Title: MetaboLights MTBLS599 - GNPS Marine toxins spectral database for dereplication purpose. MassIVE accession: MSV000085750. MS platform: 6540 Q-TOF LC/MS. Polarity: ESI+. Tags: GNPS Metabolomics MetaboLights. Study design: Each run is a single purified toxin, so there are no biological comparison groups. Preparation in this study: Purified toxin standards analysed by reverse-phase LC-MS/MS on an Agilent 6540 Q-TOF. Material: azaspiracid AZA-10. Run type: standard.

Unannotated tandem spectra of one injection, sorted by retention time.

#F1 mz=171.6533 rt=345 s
Dominant [>25%]: 89.0591	62.9284	71.0852	91.0535	67.0538	77.0381	69.0694	81.0691	70.0642	73.0277	87.0432	64.9263
Intermediate [5-25%]: 71.0487	95.0848	133.0852	85.1002	83.0846	79.0532	93.0693	109.1007	60.0441	123.0798	65.0372	88.0753	105.0691	97.0636	107.0855	80.0515	97.0999	121.0642	111.0811	94.0654	60.0798	117.0668	83.0479	119.0844

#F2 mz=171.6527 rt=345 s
Dominant [>25%]: 89.0591	62.9283	71.0851	91.0534	67.0537	133.0854	77.0379	70.0651	81.0694	95.0853	69.0691	64.9263	79.0541
Intermediate [5-25%]: 73.0276	85.1006	87.0437	71.0489	83.0848	88.0749	93.0685	109.1000	107.0846	60.0444	65.0381	105.0690	123.1162	119.0838	90.9749	121.0644	101.0580	72.0837	135.1154	99.0443	121.1002	85.0648	163.1097

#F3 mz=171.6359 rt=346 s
Dominant [>25%]: 89.0507	62.9223	71.0779	81.0613	77.0304	91.0443	67.0472	69.0626	87.0350
Intermediate [5-25%]: 70.0582	95.0746	133.0721	64.9200	73.0208	71.0426	79.0461	93.0600	109.0898	88.0662	65.0317	83.0767	105.0587	107.0743	85.0923	119.0720	73.0583	69.0264	123.0680	97.0551	60.0388	120.0703	99.0338	97.0910	101.0489	115.0416	117.0780

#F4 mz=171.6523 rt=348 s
Dominant [>25%]: 89.0591	62.9283	133.0850
Intermediate [5-25%]: 87.0436	67.0536	69.0692	70.0647	91.0537	81.0696	73.0280	77.0376	71.0850	95.0846	64.9264	71.0484	93.0679	79.0532	88.0749	109.0999	85.1005	83.0845	119.0848	65.0380	97.0639	123.0793	80.0495	105.0675	73.0636	90.9761	60.0801	121.0988	94.0652
Minor [<5%]: 107.0839	60.0437	113.0583	97.0999

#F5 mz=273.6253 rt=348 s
Dominant [>25%]: 89.0591
Intermediate [5-25%]: 62.9281	133.0846	67.0536	69.0695	91.0535	81.0688	70.0650	87.0432	71.0848	77.0377	64.9264	95.0847	79.0539	83.0848	93.0690	73.0277	71.0487	65.0380	109.1010	88.0753	107.0845	119.0849	85.1002	101.0586	60.0442	73.0639	121.1013	123.0792
Minor [<5%]: 105.0685	97.0647	184.0723	60.0798	90.9759	90.0624	80.0502

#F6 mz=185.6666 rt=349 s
Dominant [>25%]: 89.0592
Intermediate [5-25%]: 62.9281	67.0534	133.0849	71.0852	77.0385	69.0688	87.0435	91.0536	70.0649	81.0693	109.0997	60.0802	95.0848	73.0280	79.0534	64.9265	88.0746	71.0485	65.0379	60.0439	83.0848	93.0682	85.1010	123.0800	105.0688
Minor [<5%]: 97.1009	107.0849	97.0640	90.0618	121.0997	184.0729	73.0646	90.9764	119.0847	81.0184

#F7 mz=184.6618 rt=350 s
Dominant [>25%]: 89.0590	62.9283
Intermediate [5-25%]: 133.0853	67.0535	69.0691	87.0430	60.0804	77.0375	71.0849	64.9268	81.0691	95.0847	70.0653	91.0535	71.0488	79.0535	83.0849	65.0380	109.1001	93.0679	107.0842	73.0279	85.0999	60.0443	88.0752
Minor [<5%]: 90.0618	72.0807	105.0694	123.0789	73.0640	97.0636	106.0646	69.0329	119.0848	123.1154	94.0641

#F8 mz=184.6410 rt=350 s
Dominant [>25%]: 89.0502
Intermediate [5-25%]: 62.9219	133.0726	71.0778	60.0744	67.0468	81.0609	77.0302	70.0576	69.0627	91.0444	87.0352	95.0750	71.0414	64.9202	79.0453	109.0895	83.0765	73.0206	107.0741	93.0598	88.0659	73.0568	60.0386
Minor [<5%]: 65.0312	85.0922	119.0721	105.0590	90.0524	81.0099	97.0536	101.0489	80.0432	123.0682	97.0916	121.0872

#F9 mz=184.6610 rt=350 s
Dominant [>25%]: 89.0592
Intermediate [5-25%]: 60.0805	133.0846	62.9284	67.0537	69.0695	77.0379	87.0433	70.0651	71.0848	79.0538	81.0690	83.0845	64.9265	71.0485	95.0847	73.0278	91.0538	60.0441	109.1001	88.0746	93.0684	107.0844
Minor [<5%]: 97.0999	105.0693	85.1000	90.0612	90.9756	65.0375	73.0645	83.0480	123.0790	111.0799	81.0177	119.0851	80.0507

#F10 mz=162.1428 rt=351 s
Dominant [>25%]: 89.0519
Intermediate [5-25%]: 62.9233	133.0744	67.0484	60.0755	69.0639	81.0626	77.0321	87.0366	91.0463	71.0794	70.0594	64.9218	79.0472	95.0771	73.0221	109.0914	83.0781	88.0681	71.0427	65.0329
Minor [<5%]: 85.0938	90.0560	60.0388	73.0589	97.0922	93.0613	97.0561	107.0758	119.0753	81.0108	94.0570	105.0610	115.0444	80.0437	123.0703

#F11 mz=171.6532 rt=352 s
Dominant [>25%]: 89.0590
Intermediate [5-25%]: 62.9284	133.0849	71.0848	69.0689	60.0800	81.0691	77.0379	73.0277	91.0539	87.0433	67.0540	95.0846	64.9265	70.0652	109.1003	93.0692	79.0534	71.0488	60.0435	65.0379	83.0850
Minor [<5%]: 85.1007	88.0759	90.0623	107.0849	73.0641	97.1009	119.0845	121.0997	69.0342	90.9745	81.0177	72.0808	105.0691	97.0639

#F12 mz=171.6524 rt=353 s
Dominant [>25%]: 89.0592
Intermediate [5-25%]: 69.0694	62.9283	67.0537	133.0853	71.0849	87.0433	73.0283	91.0538	70.0647	95.0847	77.0384	81.0690	64.9265	71.0494	60.0801	83.0851	93.0696	109.1005	85.0996	88.0749
Minor [<5%]: 107.0843	60.0448	123.0794	105.0689	79.0539	90.0623	65.0380	73.0638	121.1002	72.0808	97.0634	119.0841	90.9756	69.0329	95.0501

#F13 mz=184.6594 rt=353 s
Dominant [>25%]: 89.0592
Intermediate [5-25%]: 62.9285	71.0850	133.0852	67.0536	91.0538	95.0850	87.0430	69.0694	77.0378	64.9268	79.0537	81.0690	83.0850	73.0274	70.0647	60.0805	93.0694	88.0744	109.1003	60.0441
Minor [<5%]: 107.0848	85.1001	105.0691	65.0380	73.0639	71.0485	121.0994	90.0628	97.1002	119.0836	123.0805	80.0502	97.0642	101.0595	85.0631

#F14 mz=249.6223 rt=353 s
Dominant [>25%]: 89.0592
Intermediate [5-25%]: 62.9284	69.0693	71.0851	67.0539	133.0853	87.0431	81.0692	77.0384	95.0849	70.0646	73.0278	91.0534	79.0535	71.0484	64.9265	83.0851	109.0998	85.1003	88.0749	60.0798
Minor [<5%]: 60.0440	93.0690	90.0622	65.0377	184.0711	105.0688	123.0793	97.0999	73.0644	107.0835	90.9763	97.0648	101.0594	119.0834	123.1144

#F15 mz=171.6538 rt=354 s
Dominant [>25%]: 89.0592
Intermediate [5-25%]: 62.9284	71.0848	133.0847	69.0694	81.0697	95.0847	67.0537	73.0280	77.0379	70.0650	87.0432	91.0540	79.0536	64.9264	60.0803	93.0692	83.0839	109.1007	71.0481	105.0689	85.1006	107.0844
Minor [<5%]: 97.0637	60.0443	90.0623	121.1002	119.0841	123.0798	73.0637	68.9964	65.0376	97.0994	88.0756	90.9754	107.0478

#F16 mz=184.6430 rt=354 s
Dominant [>25%]: 89.0503
Intermediate [5-25%]: 62.9221	71.0781	69.0626	67.0471	87.0346	81.0614	133.0716	83.0767	77.0303	95.0753	73.0206	64.9200	91.0449	71.0408	79.0459	85.0919	70.0582	93.0602	88.0662	60.0377	60.0747
Minor [<5%]: 109.0892	119.0721	97.0557	123.0674	121.0875	68.9897	107.0731	97.0909	117.0562	73.0572	105.0585	65.0315	101.0499	135.1015

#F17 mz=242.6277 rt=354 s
Dominant [>25%]: 89.0591	62.9284
Intermediate [5-25%]: 69.0693	71.0854	67.0537	133.0851	81.0693	91.0528	73.0278	95.0846	70.0648	79.0535	77.0380	71.0485	87.0434	85.1005	83.0849	64.9270	88.0758	93.0692	60.0811	109.0997	60.0438	68.9968	73.0643
Minor [<5%]: 90.0622	65.0380	119.0848	121.1004	97.0997	99.0435	105.0679	123.0801	123.1161	184.0725	80.0509

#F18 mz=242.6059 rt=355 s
Dominant [>25%]: 89.0512	62.9228	71.0787
Intermediate [5-25%]: 69.0634	67.0476	81.0619	83.0773	133.0731	77.0310	73.0211	95.0757	91.0454	71.0417	70.0585	85.0925	64.9210	79.0466	87.0351	93.0611	60.0388	60.0750	68.9902	88.0671	110.9969	90.0551	107.0739	105.0592	109.0902	65.0322
Minor [<5%]: 97.0919	73.0573	184.0547	80.0430	83.0422	97.0566	101.0507

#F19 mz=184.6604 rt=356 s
Dominant [>25%]: 89.0592	71.0849	62.9284
Intermediate [5-25%]: 69.0693	67.0537	79.0534	81.0698	73.0278	95.0847	77.0381	91.0536	133.0847	87.0433	70.0647	64.9267	83.0846	85.1009	71.0490	93.0687	88.0756	97.1004	68.9963	109.1008	97.0647	60.0444	65.0380	73.0642	60.0806	107.0837	101.0591	80.0499	123.0796
Minor [<5%]: 90.9757	68.0482	90.0624	139.0018

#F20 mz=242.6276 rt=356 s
Dominant [>25%]: 89.0592	62.9283	71.0850
Intermediate [5-25%]: 69.0693	67.0536	77.0379	95.0847	81.0693	91.0539	87.0439	73.0278	83.0847	133.0854	79.0537	64.9268	85.1004	70.0651	88.0751	107.0843	109.1003	71.0487	93.0688	60.0441	105.0683	72.0814	101.0594	123.0798	68.9965	60.0805	97.1011	90.9752	80.0512
Minor [<5%]: 65.0378	90.0623	97.0669	73.0639

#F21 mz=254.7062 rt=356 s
Dominant [>25%]: 89.0591	62.9284	69.0698	71.0849
Intermediate [5-25%]: 77.0382	95.0845	67.0534	81.0696	64.9262	73.0281	91.0539	87.0434	70.0646	133.0863	79.0536	83.0844	71.0496	109.1004	93.0692	88.0745	85.1010	60.0806	60.0439	107.0843	121.0990	105.0693	68.9962	73.0640	184.0716	90.0627	123.0791	65.0383	86.0595	97.0656	80.0510	111.0080

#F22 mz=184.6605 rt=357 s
Dominant [>25%]: 89.0593	62.9284	71.0853	69.0694
Intermediate [5-25%]: 67.0534	81.0691	70.0654	77.0377	64.9267	91.0535	133.0854	73.0276	87.0431	71.0484	93.0692	79.0535	95.0852	83.0848	109.0997	85.1007	60.0448	88.0753	107.0850	105.0694	65.0383	97.1003	60.0806	123.0796	121.0990	97.0646	73.0648	119.0847	90.9770	80.0503	69.0332	101.0600

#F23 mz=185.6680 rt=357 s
Dominant [>25%]: 89.0592	62.9285	71.0850	69.0689	81.0695	67.0536
Intermediate [5-25%]: 87.0434	91.0533	64.9264	73.0281	77.0379	70.0648	83.0849	133.0853	85.1004	71.0484	93.0688	95.0842	79.0539	119.0842	105.0688	65.0381	60.0442	88.0747	109.1006	80.0492	72.0804	73.0646	97.0641	90.9754	107.0854	121.0996	123.0802	184.0727	60.0803	117.0683

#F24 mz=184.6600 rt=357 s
Dominant [>25%]: 89.0591	71.0850	62.9287	69.0698	67.0534
Intermediate [5-25%]: 133.0849	77.0383	73.0277	81.0691	70.0649	64.9267	87.0431	83.0849	91.0535	95.0850	93.0691	88.0748	85.1001	79.0542	109.1006	71.0484	65.0385	123.0798	105.0685	90.9759	107.0846	121.1000	101.0591	97.0998	60.0441	119.0847	97.0653	90.0620	60.0798	107.0491	80.9472

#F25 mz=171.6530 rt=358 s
Dominant [>25%]: 89.0592	62.9284	71.0848
Intermediate [5-25%]: 133.0851	77.0381	91.0537	67.0535	81.0693	95.0844	69.0690	87.0435	73.0285	71.0486	64.9269	70.0648	79.0535	85.1003	83.0847	93.0694	109.1006	60.0440	60.0803	105.0688	107.0843	88.0749	65.0373	121.1002	119.0843	90.9766	123.0800	97.0989	115.0529	94.0646	60.0534	101.0593	83.0488

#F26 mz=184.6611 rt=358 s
Dominant [>25%]: 89.0590	62.9285	71.0847	69.0693
Intermediate [5-25%]: 67.0538	81.0692	91.0535	77.0373	133.0857	73.0278	79.0535	64.9265	95.0846	87.0440	70.0646	85.1008	83.0848	109.1001	71.0484	93.0692	88.0753	105.0691	121.1006	60.0456	97.0642	119.0846	107.0844	73.0640	90.0614	97.0999	90.9760	109.0653	80.0486	69.0329	65.0377	123.1160

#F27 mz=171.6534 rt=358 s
Dominant [>25%]: 89.0590	62.9284	71.0848	69.0695	67.0535
Intermediate [5-25%]: 64.9269	70.0648	77.0379	91.0536	95.0843	87.0438	73.0278	81.0690	79.0534	133.0849	83.0849	71.0485	93.0681	65.0379	85.1006	119.0840	60.0437	121.0999	109.1008	107.0847	117.0677	105.0687	88.0749	72.0808	123.0802	97.1009	73.0642	90.9761	101.0597	123.1163	135.1150

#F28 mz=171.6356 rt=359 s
Dominant [>25%]: 89.0502	62.9224	71.0780	69.0626
Intermediate [5-25%]: 67.0471	70.0580	133.0725	81.0613	95.0751	73.0207	87.0350	91.0451	83.0766	64.9203	77.0305	79.0459	85.0920	93.0601	71.0414	88.0658	109.0887	119.0731	60.0382	105.0584	107.0730	65.0320	123.0679	121.0885	72.0734	73.0573	60.0738	80.0422	90.0546	85.0577	97.0910	94.0567

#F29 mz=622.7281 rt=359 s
Dominant [>25%]: 89.0592	62.9287	71.0849	69.0693	67.0536
Intermediate [5-25%]: 73.0282	77.0381	133.0848	81.0694	64.9264	95.0847	91.0534	87.0432	79.0539	70.0649	83.0849	85.1004	71.0489	119.0843	109.0999	60.0447	60.0800	93.0689	69.0336	107.0839	184.0724	73.0639	105.0697	65.0382	101.0590	97.1007	88.0749	80.0496	115.0537
Minor [<5%]: 82.0656	121.0995

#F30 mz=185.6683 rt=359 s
Dominant [>25%]: 89.0592	62.9283	71.0847	69.0695	67.0536
Intermediate [5-25%]: 81.0691	70.0648	73.0281	91.0534	133.0850	87.0434	79.0536	77.0377	85.1001	83.0844	95.0843	71.0487	109.1001	64.9263	88.0747	93.0694	65.0381	60.0435	119.0847	73.0643	121.0994	107.0844	97.1003	97.0640	184.0716	123.1161	105.0692	72.0804	115.0527	90.0621	109.0629

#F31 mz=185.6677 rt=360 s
Dominant [>25%]: 89.0592	62.9284	71.0850	95.0848	67.0538	69.0694	91.0538
Intermediate [5-25%]: 81.0696	73.0281	64.9266	77.0380	70.0648	133.0854	83.0843	87.0431	79.0538	85.1002	71.0485	105.0697	60.0443	73.0648	109.1001	88.0746	93.0699	119.0839	97.0996	184.0728	109.0636	121.1014	101.0591	131.0845	123.0811	107.0478	107.0842	80.0485	112.8946

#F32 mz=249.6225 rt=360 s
Dominant [>25%]: 89.0593	71.0853	62.9284
Intermediate [5-25%]: 69.0699	77.0374	73.0277	70.0645	67.0536	95.0843	133.0853	81.0695	87.0437	91.0535	83.0851	79.0541	64.9270	109.1002	85.1007	71.0486	88.0749	65.0372	60.0804	60.0441	97.1005	105.0684	93.0693	107.0844	97.0640	184.0718	119.0841	83.0474	123.0796	72.0825	117.0676	94.0648
Minor [<5%]: 69.0325

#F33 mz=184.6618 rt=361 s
Dominant [>25%]: 89.0592	62.9287	71.0850	69.0694
Intermediate [5-25%]: 133.0849	87.0431	81.0691	73.0279	67.0533	70.0644	77.0379	91.0532	71.0484	83.0851	79.0537	64.9266	95.0847	109.1004	85.1004	107.0844	97.0999	121.1002	60.0443	65.0384	93.0692	88.0743	105.0689	123.0800	101.0601	119.0846	73.0637	72.0811	97.0653	80.0517	90.9765
Minor [<5%]: 135.1152

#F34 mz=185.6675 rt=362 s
Dominant [>25%]: 89.0592	71.0850	62.9284	69.0694
Intermediate [5-25%]: 67.0536	91.0533	81.0695	83.0852	70.0646	77.0379	79.0539	133.0862	73.0278	85.1003	87.0433	64.9269	95.0849	105.0686	71.0480	60.0438	109.1001	93.0684	73.0643	88.0751	97.0999	107.0844	184.0717	60.0806	123.0796	119.0839	121.0992	97.0644	113.0590	135.1146
Minor [<5%]: 65.0382	86.0594

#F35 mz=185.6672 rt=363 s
Dominant [>25%]: 89.0591	71.0849	62.9285	69.0697	67.0537
Intermediate [5-25%]: 81.0692	133.0852	85.1000	70.0645	91.0539	64.9264	77.0385	71.0489	87.0432	95.0847	79.0537	83.0846	73.0283	73.0644	60.0439	105.0689	107.0837	109.1001	88.0747	93.0692	60.0802	121.0998	65.0376	123.0796	184.0719	94.0648	97.0655	101.0582	90.0622	131.0835	85.0639

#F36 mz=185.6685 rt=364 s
Dominant [>25%]: 89.0592	71.0851	62.9283	67.0540	69.0693
Intermediate [5-25%]: 77.0382	133.0851	85.1004	95.0845	81.0692	91.0537	87.0434	73.0641	70.0648	71.0488	79.0535	60.0441	83.0846	93.0695	64.9263	73.0279	109.1003	107.0849	88.0754	97.1001	105.0686	65.0386	135.1151	119.0835	101.0580	121.1001	123.0800	60.0799	109.0648	85.0646
Minor [<5%]: 69.0329

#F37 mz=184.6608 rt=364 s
Dominant [>25%]: 89.0591	62.9286	71.0851	69.0691	67.0536
Intermediate [5-25%]: 70.0650	81.0690	95.0846	133.0843	64.9265	83.0846	85.1006	77.0384	71.0491	87.0434	91.0538	73.0641	79.0534	73.0279	93.0691	109.0999	119.0836	107.0832	60.0453	105.0688	65.0376	88.0753	60.0803	121.0999	90.0629	97.0636	90.9764	101.0580	97.1012	123.0811	113.0579

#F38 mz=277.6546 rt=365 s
Dominant [>25%]: 89.0589	71.0848	62.9285
Intermediate [5-25%]: 69.0695	70.0651	87.0434	83.0848	133.0853	81.0694	91.0537	67.0537	77.0381	95.0847	64.9265	71.0485	73.0644	85.1004	73.0275	93.0684	79.0537	60.0446	109.1004	88.0750	184.0723	107.0851	119.0845	97.0999	97.0638	135.1168	65.0386	121.1000	105.0690	60.0800	90.9758	80.0537
Minor [<5%]: 101.0584

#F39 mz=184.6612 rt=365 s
Dominant [>25%]: 89.0590	62.9285	71.0848	67.0533
Intermediate [5-25%]: 133.0849	70.0648	81.0696	95.0849	69.0692	71.0488	64.9267	77.0381	79.0541	87.0437	83.0846	73.0279	93.0687	91.0534	107.0847	109.0998	73.0642	85.1001	60.0446	88.0745	105.0692	97.1002	97.0654	65.0379	60.0803	83.0485	123.0814	106.0641	121.0992	119.0854
Minor [<5%]: 109.0270	80.0503

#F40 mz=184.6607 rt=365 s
Dominant [>25%]: 89.0590	62.9285	71.0853	69.0694	67.0541	70.0650	81.0698
Intermediate [5-25%]: 77.0378	73.0275	133.0866	91.0535	83.0850	95.0852	85.1002	79.0535	87.0434	71.0484	64.9269	60.0445	93.0679	109.1000	107.0840	88.0751	73.0642	105.0684	60.0802	65.0381	121.0986	97.0659	97.1009	119.0844	90.9759	109.0648	80.9481	135.1152	85.0642
